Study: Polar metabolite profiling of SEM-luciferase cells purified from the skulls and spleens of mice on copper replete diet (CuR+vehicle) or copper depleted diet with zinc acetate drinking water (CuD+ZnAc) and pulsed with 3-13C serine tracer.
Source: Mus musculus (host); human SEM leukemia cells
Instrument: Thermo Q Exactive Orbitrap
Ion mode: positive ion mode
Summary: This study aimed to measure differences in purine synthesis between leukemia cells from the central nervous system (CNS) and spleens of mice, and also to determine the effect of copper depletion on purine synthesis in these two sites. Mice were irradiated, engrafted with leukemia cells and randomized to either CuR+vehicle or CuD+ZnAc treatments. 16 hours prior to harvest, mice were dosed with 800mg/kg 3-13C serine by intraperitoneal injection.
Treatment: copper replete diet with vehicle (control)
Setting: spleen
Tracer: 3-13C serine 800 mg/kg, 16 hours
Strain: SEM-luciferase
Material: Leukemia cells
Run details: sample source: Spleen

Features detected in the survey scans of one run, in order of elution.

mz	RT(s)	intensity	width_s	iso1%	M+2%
98.071	8	7.5e5	5	-	-
71.939	11	1.2e6	7	-	-
164.143	14	1.0e5	7	-	-
299.150	15	1.1e5	13	-	-
89.079	16	1.1e5	6	-	-
71.939	17	1.3e6	8	-	-
753.377	17	1.2e5	27	-	-
71.938	19	1.0e6	9	-	-
648.371	21	1.2e5	23	-	-
178.985	21	1.0e5	11	-	-
174.112	22	1.1e5	48	-	-
360.294	24	1.0e5	14	-	-
71.938	26	1.3e6	20	-	-
341.300	26	2.5e5	41	-	-
685.403	26	1.6e5	85	-	-
648.485	26	1.0e5	47	-	-
71.938	27	9.9e5	5	-	-
334.296	27	1.1e5	33	-	-
473.314	27	1.1e5	21	-	-
313.273	28	1.5e5	33	-	-
214.142	28	1.1e5	37	-	-
333.286	31	1.1e5	26	-	-
182.080	31	1.1e5	15	-	-
312.264	31	1.0e5	18	-	-
198.112	34	1.1e5	32	-	-
195.185	34	1.0e5	34	-	-
85.076	35	9.9e5	6	-	-
98.071	35	8.4e5	7	-	-
440.918	35	1.8e5	39	-	-
267.188	35	1.2e5	83	-	-
483.379	35	1.1e5	26	-	-
71.939	36	1.3e6	20	-	-
432.255	36	1.2e5	39	-	-
170.092	36	1.1e5	5	-	-
149.082	37	1.5e5	9	-	-
796.510	37	1.4e5	34	-	-
156.076	37	1.1e5	23	-	-
283.181	37	1.1e5	37	-	-
138.102	37	1.0e5	9	-	-
278.238	42	2.6e5	53	-	-
169.169	42	1.3e5	18	-	-
74.098	43	1.4e5	25	-	-
504.330	44	1.1e5	18	-	-
290.242	44	1.1e5	16	-	-
188.127	44	1.0e5	27	-	-
193.108	45	1.3e5	21	-	-
155.092	45	1.2e5	14	-	-
148.086	45	1.0e5	13	-	-
290.231	50	1.0e5	49	-	-
85.076	51	1.1e6	5	-	-
98.071	51	1.0e6	6	-	-
103.086	51	4.8e5	8	-	-
210.111	51	1.1e5	26	-	-
71.938	52	9.1e5	5	-	-
647.368	56	2.1e5	54	-	-
439.357	56	1.1e5	81	-	-
228.155	57	1.1e5	46	-	-
282.270	57	1.0e5	23	-	-
504.330	58	2.3e5	11	-	-
483.379	58	1.2e5	43	-	-
476.299	58	1.2e5	15	-	-
228.119	58	1.1e5	20	-	-
71.939	59	1.2e6	35	-	-
309.215	59	1.0e5	25	-	-
344.227	61	1.3e5	42	-	-
198.112	61	1.2e5	39	-	-
299.150	61	1.1e5	35	-	-
502.214	61	1.0e5	37	-	-
182.080	63	1.1e5	43	-	-
278.111	63	1.0e5	30	-	-
277.190	64	1.1e5	28	-	-
675.643	64	1.1e5	13	-	-
85.076	65	1.1e6	5	-	-
99.055	65	1.4e5	27	-	-
112.086	68	1.2e6	8	-	-
71.939	68	9.4e5	8	-	-
140.081	68	7.2e5	8	-	-
137.082	68	5.9e5	8	-	-
154.097	68	4.6e5	7	-	-
151.097	68	4.0e5	5	-	-
163.097	68	3.4e5	9	-	-
117.065	68	3.3e5	13	-	-
193.108	68	3.1e5	9	-	-
166.097	68	2.9e5	61	-	-
152.081	68	2.5e5	42	-	-
126.066	68	2.4e5	9	-	-
110.071	68	2.1e5	49	-	-
127.086	68	2.1e5	51	-	-
138.102	68	1.9e5	34	-	-
143.081	68	1.7e5	70	-	-
86.060	68	1.1e5	21	-	-
517.322	69	1.8e5	49	-	-
181.158	69	1.4e5	77	-	-
518.223	69	1.4e5	65	-	-
333.286	69	1.4e5	58	-	-
125.107	69	1.2e5	29	-	-
372.219	69	1.2e5	39	-	-
230.243	69	1.0e5	12	-	-
301.078	70	1.0e5	11	-	-
85.076	72	1.3e6	14	-	-
